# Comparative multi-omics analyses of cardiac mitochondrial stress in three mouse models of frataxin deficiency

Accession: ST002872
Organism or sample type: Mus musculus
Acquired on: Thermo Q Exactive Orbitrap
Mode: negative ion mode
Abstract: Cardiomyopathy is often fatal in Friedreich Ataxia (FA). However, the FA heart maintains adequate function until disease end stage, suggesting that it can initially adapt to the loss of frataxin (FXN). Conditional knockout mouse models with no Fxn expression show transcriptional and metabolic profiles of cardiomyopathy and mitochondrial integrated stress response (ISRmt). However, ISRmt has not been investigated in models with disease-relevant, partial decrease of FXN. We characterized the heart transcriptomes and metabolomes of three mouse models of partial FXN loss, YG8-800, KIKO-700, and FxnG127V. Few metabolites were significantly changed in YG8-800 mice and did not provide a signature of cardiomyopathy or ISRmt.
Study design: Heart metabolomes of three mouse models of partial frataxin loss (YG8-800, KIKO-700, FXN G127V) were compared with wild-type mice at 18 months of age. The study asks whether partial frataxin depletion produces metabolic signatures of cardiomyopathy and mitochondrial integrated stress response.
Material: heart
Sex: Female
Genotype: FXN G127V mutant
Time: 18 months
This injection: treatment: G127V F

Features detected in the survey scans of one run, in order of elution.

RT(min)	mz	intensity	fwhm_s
0.86	83.014	1.4e4	11
0.86	346.055	1.3e4	17
0.86	189.040	1.3e4	16
0.86	91.029	1.2e4	15
0.88	183.077	1.5e4	51
0.88	262.883	1.5e4	9
0.90	427.053	1.5e4	32
0.90	201.077	1.3e4	12
0.90	137.044	1.3e4	16
0.90	117.929	1.2e4	15
0.92	232.046	1.3e4	20
0.94	189.019	1.5e4	48
0.97	128.040	2.7e4	97
0.97	194.906	1.6e4	16
0.97	148.970	1.5e4	65
0.97	156.049	1.4e4	66
0.97	135.003	1.2e4	13
0.99	149.947	1.7e4	11
0.99	205.071	1.4e4	8
1.01	106.041	1.7e4	25
1.01	143.021	1.3e4	16
1.03	121.041	3.8e4	8
1.03	151.021	1.6e4	19
1.03	192.991	1.3e4	21
1.03	201.040	1.2e4	12
1.05	177.048	2.1e4	17
1.05	178.998	1.3e4	13
1.05	187.061	1.2e4	11
1.08	128.031	2.8e4	20
1.08	169.014	1.4e4	16
1.08	231.087	1.2e4	13
1.10	119.039	1.3e4	22
1.12	121.041	3.9e4	15
1.12	122.036	1.4e4	40
1.12	148.999	1.2e4	21
1.14	112.023	2.5e4	15
1.14	150.004	2.2e4	75
1.14	195.077	1.6e4	19
1.14	162.982	1.6e4	50
1.14	253.093	1.6e4	28
1.14	146.908	1.5e4	17
1.14	100.012	1.5e4	24
1.14	107.008	1.4e4	16
1.14	205.035	1.2e4	17
1.16	119.025	1.7e4	25
1.16	154.034	1.6e4	75
1.16	181.014	1.3e4	25
1.19	136.051	1.4e4	9
1.19	223.020	1.2e4	11
1.21	138.039	1.6e4	42
1.21	183.077	1.5e4	15
1.21	242.985	1.3e4	13
1.23	174.019	1.2e4	46
1.25	82.030	1.6e4	59
1.25	74.033	1.2e4	9
1.30	277.144	1.6e4	75
1.30	132.982	1.5e4	8
1.30	124.015	1.3e4	24
1.32	237.098	1.2e4	13
1.34	205.062	1.4e4	30
1.34	204.041	1.2e4	13
1.36	121.041	3.8e4	7
1.36	112.048	3.0e4	40
1.36	149.977	1.8e4	32
1.39	149.989	8.9e4	26
1.39	125.900	2.2e4	25
1.39	152.884	1.7e4	38
1.39	193.050	1.6e4	82
1.39	194.906	1.3e4	9
1.39	249.062	1.3e4	13
1.41	199.097	1.7e4	42
1.41	193.025	1.7e4	13
1.41	157.014	1.6e4	74
1.41	187.061	1.3e4	7
1.43	149.945	3.4e4	102
1.43	119.024	1.5e4	13
1.43	346.055	1.4e4	17
1.43	113.027	1.4e4	24
1.45	149.989	9.0e4	24
1.47	179.902	1.5e4	81
1.47	117.929	1.5e4	9
1.47	183.030	1.3e4	12
1.47	427.053	1.2e4	19
1.47	155.082	1.2e4	15
1.50	213.067	1.7e4	42
1.50	146.036	1.6e4	20
1.50	91.029	1.2e4	11
1.52	173.035	1.2e4	19
1.54	92.928	5.8e4	96
1.54	128.030	2.6e4	247
1.54	112.048	2.5e4	36
1.54	253.093	1.6e4	16
1.54	151.020	1.5e4	26
1.54	171.077	1.2e4	21
1.56	121.041	4.1e4	29
1.56	74.962	1.9e4	83
1.56	155.010	1.8e4	46
1.56	148.010	1.6e4	13
1.56	187.015	1.5e4	28
1.56	138.067	1.5e4	48
1.58	149.989	7.7e4	33
1.58	177.034	1.8e4	22
1.58	145.025	1.7e4	21
1.61	125.900	1.7e4	8
1.61	232.046	1.6e4	36
1.61	195.077	1.4e4	7
1.63	121.031	1.6e4	62
1.63	183.066	1.6e4	91
1.63	160.025	1.3e4	56
1.63	201.906	1.2e4	7
1.65	177.048	2.2e4	42
1.65	116.043	1.5e4	8
1.65	89.027	1.2e4	11
1.67	83.014	1.9e4	42
1.67	106.041	1.6e4	13
1.67	151.008	1.6e4	8
1.67	209.045	1.2e4	13
1.69	128.031	1.9e4	7
1.69	119.025	1.7e4	17
1.72	150.044	2.0e4	20
1.74	125.900	1.9e4	26
1.74	149.947	1.6e4	12
1.74	156.965	1.5e4	63
1.76	817.501	2.6e4	7
1.78	865.501	2.8e4	6
1.78	303.037	1.6e4	16
1.80	109.007	8.5e4	12
1.80	747.517	2.8e4	8
1.80	545.047	2.3e4	8
1.80	137.967	1.7e4	10
1.80	118.030	1.6e4	36
1.80	119.039	1.4e4	33
1.83	169.834	4.2e4	22
1.83	171.831	1.9e4	28
1.83	241.056	1.9e4	21
1.83	173.057	1.4e4	33
1.85	864.574	4.7e4	8
1.85	481.034	4.5e4	10
1.85	167.837	3.8e4	36
1.85	437.240	3.1e4	9
1.85	525.111	2.8e4	9
1.85	143.021	1.8e4	21
1.85	154.034	1.4e4	17
1.87	461.099	1.1e5	10
1.87	403.306	8.4e4	13
1.87	885.548	4.5e4	9
1.87	410.221	4.3e4	10
1.87	695.310	1.8e4	6
1.87	297.047	1.6e4	10
1.89	412.966	6.2e4	10
1.89	368.976	2.3e4	6
1.89	834.527	2.1e4	6
1.89	339.200	1.9e4	11
1.91	309.174	1.2e5	10
1.91	640.400	1.1e5	10
1.91	323.106	9.7e4	13
1.91	417.022	7.7e4	9
1.91	599.401	5.2e4	9
1.91	110.001	4.5e4	192
1.91	353.200	4.4e4	10
1.91	279.163	2.2e4	5
1.91	315.075	1.7e4	8
1.91	166.025	1.7e4	77
1.91	223.020	1.4e4	31
1.93	531.303	1.2e5	7
1.93	553.285	9.8e4	9
1.93	313.078	9.0e4	19
1.93	293.180	7.6e4	11
1.93	347.151	4.9e4	10
1.93	349.130	4.0e4	10
1.93	401.027	4.0e4	7
1.93	96.959	3.8e4	9
1.93	305.140	3.1e4	10
1.93	325.103	2.5e4	14
1.93	329.047	1.6e4	8
1.95	353.010	6.6e4	7
1.95	473.218	6.0e4	13
1.95	445.200	3.6e4	14
1.95	79.956	3.0e4	7
1.95	327.233	3.0e4	11
1.95	251.132	2.7e4	7
1.95	212.056	2.0e4	9
1.95	119.025	1.7e4	19
1.95	138.039	1.6e4	18
1.95	249.061	1.6e4	9
1.97	333.074	6.0e4	10
1.97	237.117	5.1e4	9
1.99	279.127	1.1e5	9
1.99	240.059	3.3e4	16
1.99	146.013	2.5e4	19
1.99	269.249	2.4e4	33
1.99	106.041	1.6e4	10
1.99	127.034	1.5e4	80
2.01	279.233	6.4e4	14
2.01	303.233	5.9e4	13
2.01	283.137	5.1e4	10
2.01	121.041	3.7e4	16
2.01	182.930	2.1e4	24
2.01	136.051	1.7e4	30
2.01	199.072	1.5e4	13
2.01	219.175	1.5e4	11
2.04	269.122	7.0e4	10
2.04	223.028	4.2e4	24
2.04	163.999	2.0e4	105
2.04	379.076	2.0e4	5
2.04	191.010	1.6e4	14
2.06	368.174	7.8e4	11
2.06	447.134	6.0e4	14
2.06	253.217	4.1e4	13
2.06	251.201	3.9e4	13
2.06	288.997	2.3e4	6
2.06	431.048	1.6e4	10
2.06	125.044	1.6e4	10
2.08	281.143	7.6e4	10
2.08	367.233	5.8e4	11
2.08	341.155	5.3e4	10
2.08	138.031	4.6e4	16
2.08	191.108	3.4e4	14
2.08	297.243	3.1e4	22
2.08	185.057	2.5e4	69
2.08	293.212	2.3e4	14
2.10	146.987	8.3e4	8
2.10	249.186	4.4e4	10
2.10	255.106	3.3e4	8
2.10	291.160	2.5e4	10
2.10	184.984	2.1e4	5
2.10	291.196	2.0e4	5
2.10	232.046	1.6e4	9
2.12	295.228	5.1e4	15
2.12	294.982	3.2e4	9
2.12	247.170	3.1e4	8
2.12	211.947	1.9e4	13
2.12	315.063	1.8e4	5
2.12	319.228	1.8e4	8
2.12	223.134	1.7e4	10
2.14	267.196	1.1e5	11
2.14	269.212	6.4e4	19
2.14	277.144	5.6e4	11
2.14	229.181	1.8e4	13
2.14	102.028	1.6e4	31
2.16	233.046	4.8e4	8
2.16	225.062	4.2e4	11
2.16	265.181	3.5e4	10
2.16	236.096	2.9e4	6
2.16	319.158	2.1e4	6
2.16	177.048	2.1e4	19
2.16	689.359	1.7e4	11
2.16	733.386	1.6e4	10
2.16	136.051	1.4e4	22
2.18	243.196	6.6e4	13
2.18	257.176	5.9e4	33
2.18	221.154	3.6e4	11
2.18	128.040	2.2e4	49
2.18	186.041	1.9e4	42
2.18	154.034	1.7e4	17
2.20	293.176	1.1e5	11
2.20	213.186	6.4e4	15
2.20	645.333	2.2e4	13
2.20	561.312	2.0e4	9
2.20	255.196	1.9e4	10
2.20	157.014	1.6e4	44
2.22	582.377	7.1e4	18
2.22	165.055	3.7e4	18
2.22	195.102	2.1e4	9
2.22	211.170	2.1e4	9
2.22	311.223	2.0e4	18
2.22	151.008	1.8e4	39
2.22	177.905	1.7e4	31
2.22	83.014	1.6e4	14
2.22	147.946	1.3e4	15
2.25	271.228	3.1e4	13
2.25	557.280	2.2e4	9
2.25	198.077	1.8e4	174
2.25	177.055	1.5e4	10
2.27	213.022	6.7e4	9
2.27	237.150	3.3e4	14
2.27	404.015	2.6e4	6
2.27	274.112	2.5e4	5
2.27	517.286	2.4e4	12
2.27	601.307	2.3e4	12
2.27	231.160	1.9e4	9
2.27	177.048	1.9e4	13
2.27	195.030	1.5e4	20
2.29	195.139	7.5e4	10
2.29	473.260	3.4e4	9
2.29	279.973	2.1e4	6
2.29	194.988	1.6e4	48
2.29	212.056	1.6e4	40
2.29	135.056	1.5e4	75
2.29	170.011	1.4e4	13
2.29	138.067	1.4e4	8
2.31	185.154	1.1e5	10
2.31	209.118	4.6e4	10
2.31	201.149	4.3e4	12
2.31	109.001	3.7e4	23
2.31	244.137	2.4e4	8
2.31	227.165	2.2e4	9
2.31	277.976	2.1e4	8
2.31	108.974	1.8e4	31
2.31	246.057	1.6e4	39
2.31	193.123	1.5e4	5
2.31	234.098	1.4e4	9
2.33	135.020	9.9e4	26
2.33	218.103	2.2e4	166
2.33	146.013	2.1e4	34
2.33	204.924	1.6e4	27
2.33	187.015	1.6e4	14
2.33	160.025	1.6e4	30
2.33	183.102	1.4e4	8
2.35	255.010	9.6e4	9
2.35	201.022	8.3e4	6
2.35	429.234	3.1e4	9
2.35	202.026	2.1e4	6
2.35	197.057	2.0e4	172
2.35	239.092	1.8e4	9
2.35	125.044	1.5e4	12
2.37	118.992	8.7e4	8
2.37	554.345	3.6e4	22
2.37	85.004	2.9e4	242
2.37	385.208	2.5e4	8
2.37	229.144	2.2e4	19
2.37	272.096	1.9e4	6
2.37	193.050	1.6e4	29
2.37	220.948	1.3e4	18
2.40	112.048	2.9e4	135
2.40	183.139	2.5e4	12
2.40	126.996	1.6e4	7
2.40	131.054	1.4e4	13
2.42	320.042	9.1e4	12
2.42	119.025	1.6e4	27
2.44	211.134	7.7e4	10
2.44	169.123	6.4e4	13
2.44	112.048	2.2e4	44
2.44	260.096	1.6e4	5
2.44	156.965	1.5e4	29
2.46	253.144	4.6e4	17
2.46	148.952	3.6e4	9
2.46	215.129	1.9e4	10
2.46	115.023	1.8e4	106
2.46	159.041	1.5e4	158
2.46	125.061	1.3e4	9
2.46	138.028	1.2e4	22
2.48	109.001	4.8e4	17
2.48	177.032	3.4e4	399
2.48	167.108	1.8e4	9
2.48	138.039	1.7e4	30
2.48	125.900	1.6e4	20
2.48	83.014	1.4e4	10
2.48	160.999	1.3e4	22
2.48	118.030	1.3e4	7
2.50	184.938	2.6e4	37
2.50	109.009	1.9e4	26
2.50	195.077	1.4e4	14
2.50	174.019	1.2e4	8
2.53	144.045	1.1e5	10
2.53	321.044	5.4e4	13
2.53	251.088	3.9e4	10
2.55	173.118	1.1e5	9
2.55	191.108	2.3e4	9
2.55	255.088	2.3e4	17
2.55	177.048	2.1e4	33
2.55	183.102	1.9e4	12
2.55	217.144	1.8e4	9
2.55	100.012	1.5e4	47
2.57	155.108	3.7e4	20
2.57	199.134	2.5e4	77
2.57	149.947	2.4e4	18
2.57	167.020	1.8e4	8
2.57	107.956	1.8e4	114
2.57	140.072	1.6e4	48
2.57	113.027	1.4e4	12
2.59	195.030	2.7e4	16
2.59	166.993	1.4e4	21
2.61	109.000	4.2e4	31
2.61	121.041	3.2e4	12
2.61	112.023	2.8e4	76
2.61	112.988	2.8e4	58
2.61	217.035	1.9e4	163
2.61	203.046	1.4e4	25
2.61	151.021	1.4e4	29
2.64	150.042	3.5e4	81
2.64	195.066	2.5e4	21
2.64	244.065	2.4e4	9
2.64	109.034	1.8e4	193
2.64	431.047	1.3e4	12
2.64	136.051	1.2e4	8
2.66	201.113	1.2e5	9
2.66	497.167	5.3e4	17
2.66	231.114	3.7e4	10
2.66	177.092	2.6e4	18
2.66	221.082	2.5e4	8
2.66	176.981	1.5e4	18
2.66	183.066	1.5e4	68
2.66	199.061	1.3e4	13
2.68	185.118	5.4e4	25
2.68	329.190	3.4e4	12
2.68	249.077	2.4e4	20
2.68	199.072	1.6e4	26
2.68	297.134	1.4e4	10
2.68	106.041	1.4e4	16
